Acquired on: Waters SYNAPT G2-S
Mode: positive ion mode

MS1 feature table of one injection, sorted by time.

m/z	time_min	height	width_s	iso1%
361.112	12.39	8.2e2	8	-
316.088	12.39	7.0e2	6	-
374.120	12.39	5.8e2	19	-
308.183	12.39	4.3e2	10	-
644.486	12.41	5.5e2	23	-
373.127	12.43	5.9e2	9	-
230.047	12.43	4.0e2	7	-
347.130	12.46	6.6e2	9	-
139.073	12.46	4.2e2	17	-
407.332	12.46	4.2e2	8	-
570.450	12.48	4.2e2	18	-
233.060	12.50	5.0e2	8	-
197.079	12.50	4.8e2	24	-
706.331	12.50	4.4e2	15	-
170.079	12.50	4.4e2	36	-
556.432	12.51	9.7e2	12	-
335.337	12.53	4.2e2	21	-
133.062	12.53	4.0e2	22	-
416.147	12.55	5.9e2	38	-
486.182	12.58	4.0e2	10	-
301.066	12.63	7.0e2	6	-
319.056	12.63	4.3e2	44	-
599.224	12.66	4.7e2	5	-
253.044	12.66	4.4e2	18	-
458.156	12.68	7.9e2	11	-
236.087	12.68	7.4e2	21	-
240.229	12.68	6.2e2	95	-
349.132	12.68	5.9e2	55	-
305.111	12.68	5.9e2	42	-
577.243	12.68	4.8e2	19	-
172.040	12.68	3.9e2	27	-
346.308	12.70	6.8e2	14	-
150.025	12.70	4.7e2	13	-
429.089	12.70	4.7e2	35	-
225.141	12.70	4.6e2	10	-
181.084	12.70	4.4e2	11	-
550.245	12.70	4.2e2	12	-
205.050	12.70	4.1e2	13	-
378.189	12.71	5.8e2	45	-
464.223	12.71	4.7e2	31	-
311.166	12.71	4.7e2	8	-
116.069	12.71	4.7e2	46	-
296.128	12.71	4.1e2	32	-
388.116	12.73	7.7e2	27	-
317.041	12.73	5.8e2	57	-
361.134	12.73	5.7e2	17	-
572.227	12.73	5.5e2	37	-
122.058	12.73	5.3e2	73	-
835.216	12.73	4.9e2	9	-
128.069	12.73	4.9e2	5	-
506.269	12.75	9.4e2	15	-
422.189	12.75	6.0e2	59	-
328.153	12.75	4.9e2	44	-
405.098	12.77	5.0e2	18	-
415.166	12.77	4.2e2	18	-
303.102	12.78	8.1e2	34	-
307.039	12.78	6.3e2	41	-
263.094	12.78	4.4e2	8	-
401.098	12.78	4.1e2	22	-
269.299	12.78	4.0e2	12	-
305.064	12.80	8.0e2	21	-
301.069	12.80	4.0e2	7	-
433.090	12.82	4.4e2	8	-
514.852	12.83	5.7e2	5	-
502.779	12.83	5.6e2	8	-
777.371	12.85	6.6e2	19	-
253.115	12.85	5.7e2	29	-
388.077	12.85	5.3e2	57	-
286.106	12.85	4.5e2	17	-
333.092	12.85	4.4e2	33	-
529.192	12.85	4.3e2	16	-
474.183	12.85	4.0e2	8	-
236.087	12.87	6.5e2	40	-
233.061	12.87	5.4e2	14	-
317.100	12.87	4.6e2	9	-
518.753	12.87	4.4e2	7	-
361.085	12.89	7.0e2	28	-
190.105	12.89	5.9e2	68	-
171.056	12.89	5.3e2	8	-
532.234	12.89	4.7e2	63	-
418.106	12.89	4.4e2	22	-
706.334	12.89	4.1e2	28	-
311.168	12.90	5.1e2	10	-
260.090	12.90	5.0e2	20	-
206.079	12.90	4.7e2	10	-
198.109	12.90	4.5e2	8	-
294.139	12.90	4.1e2	15	-
318.093	12.93	7.6e2	35	-
345.111	12.93	6.8e2	68	-
251.036	12.93	5.5e2	37	-
124.085	12.93	4.7e2	32	-
128.069	12.93	4.5e2	15	-
348.064	12.93	4.5e2	62	-
580.288	12.93	3.9e2	64	-
247.037	12.95	8.6e2	6	-
263.096	12.95	7.3e2	39	-
772.342	12.95	5.0e2	57	-
320.111	12.95	4.9e2	34	-
455.158	12.95	4.9e2	14	-
433.172	12.95	4.7e2	11	-
347.127	12.95	4.2e2	34	-
247.058	12.97	5.5e2	43	-
251.098	12.97	4.6e2	32	-
262.075	12.97	4.6e2	23	-
391.147	12.97	4.1e2	19	-
352.105	12.98	5.2e2	40	-
277.115	12.98	4.8e2	13	-
741.854	12.98	4.5e2	20	-
431.157	13.00	1.1e3	45	-
588.201	13.00	5.4e2	49	-
365.105	13.00	5.0e2	44	-
389.127	13.00	4.5e2	14	-
429.234	13.00	4.5e2	70	-
306.043	13.02	8.4e2	35	-
349.135	13.02	6.9e2	42	-
613.176	13.02	5.6e2	60	-
461.198	13.02	5.5e2	50	-
486.112	13.02	4.6e2	89	-
243.132	13.03	5.5e2	15	-
300.083	13.03	4.6e2	19	-
336.148	13.05	1.0e3	62	-
276.105	13.05	5.8e2	5	-
475.127	13.05	5.6e2	26	-
670.262	13.05	5.1e2	53	-
277.112	13.05	4.6e2	10	-
135.079	13.05	4.4e2	10	-
389.108	13.07	7.4e2	94	-
285.331	13.07	5.8e2	39	-
374.120	13.07	4.7e2	14	-
346.200	13.07	4.6e2	76	-
292.119	13.07	4.3e2	12	-
439.167	13.07	4.2e2	17	-
329.100	13.09	1.1e3	51	-
346.305	13.09	9.5e2	82	-
648.282	13.09	4.4e2	29	-
415.077	13.10	8.3e2	25	-
322.164	13.10	7.1e2	66	-
691.586	13.10	5.2e2	29	-
306.302	13.10	4.7e2	68	-
603.271	13.10	4.7e2	71	-
197.078	13.10	4.6e2	71	-
205.051	13.10	4.0e2	12	-
674.307	13.12	5.2e2	39	-
570.449	13.12	4.2e2	22	-
349.326	13.12	4.1e2	9	-
388.120	13.14	7.3e2	16	-
404.148	13.14	4.1e2	23	-
433.089	13.14	4.0e2	20	-
361.118	13.15	1.1e3	47	-
230.044	13.15	5.4e2	10	-
816.380	13.15	5.2e2	11	-
206.081	13.15	4.9e2	28	-
405.095	13.17	6.8e2	32	-
307.056	13.17	5.8e2	37	-
474.179	13.17	5.5e2	46	-
253.115	13.17	5.1e2	9	-
169.047	13.17	4.8e2	11	-
362.119	13.17	4.8e2	11	-
334.064	13.17	4.2e2	6	-
361.137	13.17	4.2e2	6	-
329.042	13.17	4.1e2	18	-
104.069	13.20	9.5e2	95	-
319.056	13.20	4.8e2	20	-
429.089	13.20	4.3e2	10	-
309.143	13.22	6.4e2	69	-
116.069	13.22	5.7e2	42	-
295.172	13.22	4.9e2	24	-
416.128	13.23	5.6e2	48	-
418.106	13.23	5.4e2	5	-
359.236	13.23	5.2e2	53	-
517.164	13.25	9.3e2	33	-
488.143	13.25	6.5e2	7	-
354.280	13.25	5.8e2	50	-
257.080	13.25	5.0e2	30	-
317.099	13.25	4.4e2	39	-
745.339	13.25	4.0e2	21	-
348.083	13.27	9.6e2	60	-
150.026	13.27	5.4e2	31	-
349.131	13.29	4.0e2	11	-
501.190	13.30	9.1e2	43	-
306.059	13.30	4.1e2	8	-
459.471	13.32	9.5e2	8	-
317.083	13.32	6.8e2	29	-
475.128	13.32	5.1e2	34	-
614.474	13.32	4.8e2	24	-
366.151	13.32	4.0e2	32	-
277.114	13.34	5.1e2	14	-
225.093	13.35	5.9e2	39	-
502.194	13.35	4.9e2	20	-
599.224	13.35	4.8e2	53	-
486.182	13.35	4.1e2	11	-
388.121	13.37	6.8e2	25	-
316.116	13.37	4.4e2	32	-
778.643	13.39	6.8e2	9	-
258.276	13.39	5.2e2	34	-
485.198	13.39	4.6e2	9	-
291.064	13.42	5.0e2	26	-
253.114	13.44	7.3e2	32	-
334.063	13.44	5.7e2	7	-
252.123	13.44	5.0e2	12	-
651.556	13.44	4.6e2	24	-
416.152	13.44	4.2e2	9	-
361.128	13.47	6.2e2	11	-
111.090	13.47	5.3e2	42	-
286.107	13.47	5.1e2	11	-
328.353	13.47	5.0e2	22	-
296.128	13.47	4.8e2	34	-
378.188	13.47	4.8e2	30	-
297.140	13.47	4.7e2	40	-
537.158	13.47	4.2e2	18	-
365.105	13.47	4.1e2	8	-
311.167	13.49	8.1e2	5	-
362.122	13.49	4.3e2	18	-
307.056	13.49	4.3e2	24	-
490.154	13.49	4.1e2	44	-
577.246	13.50	5.7e2	42	-
686.237	13.50	4.7e2	34	-
391.148	13.50	4.3e2	29	-
418.105	13.50	4.0e2	10	-
577.789	13.52	9.5e2	13	-
291.070	13.52	5.9e2	11	-
103.953	13.52	4.5e2	9	-
350.194	13.54	8.0e2	22	-
308.148	13.54	6.1e2	28	-
405.098	13.54	5.1e2	9	-
300.083	13.54	5.0e2	16	-
474.179	13.54	4.9e2	28	-
263.052	13.55	1.0e3	28	-
319.071	13.55	5.4e2	8	-
305.112	13.55	5.2e2	31	-
240.060	13.55	5.1e2	26	-
351.151	13.55	4.8e2	20	-
234.111	13.55	4.7e2	7	-
265.023	13.57	9.8e2	46	-
472.163	13.57	8.8e2	10	-
245.042	13.57	7.2e2	55	-
135.078	13.57	4.9e2	26	-
299.106	13.57	4.8e2	72	-
267.020	13.57	4.7e2	55	-
187.057	13.57	4.6e2	12	-
550.245	13.57	4.6e2	36	-
517.165	13.59	8.0e2	17	48
311.132	13.59	7.5e2	7	-
306.043	13.59	6.9e2	15	-
388.115	13.59	6.2e2	38	-
378.093	13.59	5.6e2	58	-
648.277	13.59	4.5e2	8	-
124.085	13.61	5.4e2	47	-
190.141	13.61	4.9e2	18	-
429.234	13.62	4.6e2	27	-
225.093	13.62	4.2e2	17	-
402.131	13.62	4.1e2	18	-
227.106	13.62	4.0e2	14	-
260.090	13.64	5.1e2	35	-
191.070	13.66	6.8e2	78	-
361.084	13.66	6.4e2	9	-
577.247	13.66	5.9e2	17	-
572.226	13.66	5.8e2	32	-
365.105	13.66	4.4e2	15	-
455.159	13.66	4.0e2	12	-
228.086	13.67	8.9e2	50	-
461.199	13.67	4.1e2	5	-
488.199	13.69	8.1e2	50	-
326.100	13.69	7.3e2	31	-
311.127	13.71	8.3e2	7	-
212.235	13.74	6.4e2	42	-
666.574	13.74	5.3e2	14	-
329.041	13.74	5.1e2	50	-
307.126	13.74	4.5e2	8	-
316.086	13.75	1.0e3	32	-
348.082	13.75	8.7e2	28	-
311.167	13.75	6.8e2	15	-
305.112	13.75	4.7e2	33	-
308.107	13.75	4.3e2	22	-
303.103	13.77	6.3e2	10	-
328.353	13.77	5.9e2	15	-
319.076	13.77	5.1e2	82	-
295.172	13.77	5.0e2	44	-
333.110	13.77	4.9e2	6	-
422.189	13.77	4.4e2	42	-
214.086	13.77	4.2e2	17	-
126.076	13.77	4.1e2	38	-
455.139	13.79	5.9e2	24	-
532.235	13.79	4.5e2	38	-
169.130	13.79	4.2e2	14	-
309.039	13.81	8.3e2	31	-
613.171	13.81	7.5e2	5	-
306.301	13.81	5.0e2	17	-
230.045	13.81	4.3e2	12	-
384.103	13.82	7.6e2	9	-
470.137	13.82	5.6e2	8	-
290.102	13.82	5.3e2	18	-
345.114	13.82	4.1e2	9	-
361.136	13.84	5.3e2	13	-
233.060	13.84	5.2e2	16	-
376.351	13.84	4.7e2	29	-
407.331	13.84	4.6e2	58	-
317.041	13.86	5.2e2	16	-
312.083	13.86	5.1e2	27	-
530.525	13.86	4.9e2	11	-
479.212	13.86	4.4e2	5	-
206.079	13.86	4.2e2	23	-
316.077	13.87	1.1e3	31	-
738.613	13.87	9.9e2	13	46
778.643	13.87	9.1e2	19	-
739.614	13.87	4.1e2	24	-
237.071	13.89	7.5e2	73	-
331.095	13.89	6.9e2	47	-
435.172	13.89	5.6e2	38	-
169.047	13.89	5.4e2	27	-
388.120	13.89	5.0e2	17	-
313.155	13.89	4.8e2	13	-
292.117	13.89	4.5e2	15	-
128.069	13.89	4.3e2	12	-
526.423	13.89	4.2e2	18	-
266.138	13.89	4.1e2	17	-
424.195	13.89	4.0e2	17	-
753.633	13.91	6.5e2	17	-
416.147	13.91	5.2e2	82	-
251.037	13.91	4.8e2	17	-
262.074	13.91	4.6e2	33	-
180.060	13.91	4.3e2	26	-
663.440	13.91	4.2e2	11	-
319.057	13.91	4.0e2	25	-
689.189	13.93	8.2e2	19	-
530.521	13.93	7.8e2	17	39
752.628	13.93	7.4e2	17	-
506.208	13.93	5.6e2	48	-
353.209	13.93	4.0e2	17	-
291.066	13.94	5.8e2	23	-
362.119	13.94	5.1e2	17	-
247.058	13.94	5.0e2	11	-
793.663	13.94	5.0e2	7	-
317.097	13.94	4.5e2	7	-
346.199	13.94	4.4e2	39	-
706.123	13.94	4.0e2	4	-
350.195	13.96	5.4e2	37	-
802.234	13.96	5.2e2	14	-
317.086	13.98	5.9e2	11	-
421.235	13.98	5.0e2	52	-
316.117	13.98	4.7e2	8	-
194.114	13.98	4.5e2	9	-
792.658	14.01	1.0e3	13	54
182.188	14.01	8.9e2	17	-
303.101	14.01	5.4e2	88	-
260.090	14.01	4.5e2	16	-
371.104	14.01	4.2e2	7	-
311.169	14.01	4.0e2	8	-
801.234	14.02	9.4e2	14	-
277.114	14.02	6.6e2	14	-
430.087	14.02	5.8e2	6	-
317.080	14.04	5.9e2	71	-
308.147	14.04	5.5e2	10	-
800.237	14.06	1.0e3	9	-
780.140	14.06	1.0e3	15	56
363.305	14.06	4.4e2	28	-
151.112	14.06	4.2e2	31	-
779.139	14.07	1.1e3	15	-
217.102	14.07	4.3e2	20	-
413.260	14.11	6.9e2	39	-
517.166	14.11	5.1e2	16	-
365.106	14.11	4.4e2	21	-
766.636	14.11	4.2e2	22	-
765.508	14.13	7.9e2	19	51
408.175	14.13	6.6e2	15	-
263.097	14.13	5.9e2	29	-
311.164	14.13	4.6e2	18	-
316.117	14.13	4.5e2	13	-
423.467	14.13	4.0e2	15	-
194.152	14.14	6.1e2	11	-
253.044	14.14	4.8e2	57	-
232.094	14.16	7.1e2	5	-
378.188	14.16	5.8e2	37	-
348.086	14.16	4.8e2	6	-
190.141	14.16	4.6e2	23	-
764.209	14.16	4.6e2	20	-
815.203	14.16	4.5e2	6	-
394.434	14.16	4.5e2	20	-
150.025	14.16	4.4e2	32	-
264.080	14.16	4.1e2	16	-
422.466	14.18	1.0e3	20	-
792.666	14.18	9.8e2	7	-
749.536	14.18	7.8e2	13	-
355.093	14.18	4.1e2	7	-
689.196	14.19	4.6e2	17	-
332.304	14.19	4.6e2	33	-
727.554	14.19	4.0e2	6	-
543.561	14.21	5.6e2	26	-
651.556	14.21	5.2e2	23	-
400.170	14.21	4.7e2	27	-
402.404	14.21	4.2e2	16	-
195.080	14.23	4.5e2	25	-
225.090	14.23	4.3e2	15	-
206.080	14.23	4.1e2	7	-
279.100	14.23	4.0e2	12	-
207.029	14.25	1.0e3	55	-
257.081	14.25	4.6e2	20	-
337.229	14.27	5.0e2	43	-
371.106	14.27	4.9e2	18	-
283.051	14.29	4.4e2	10	-
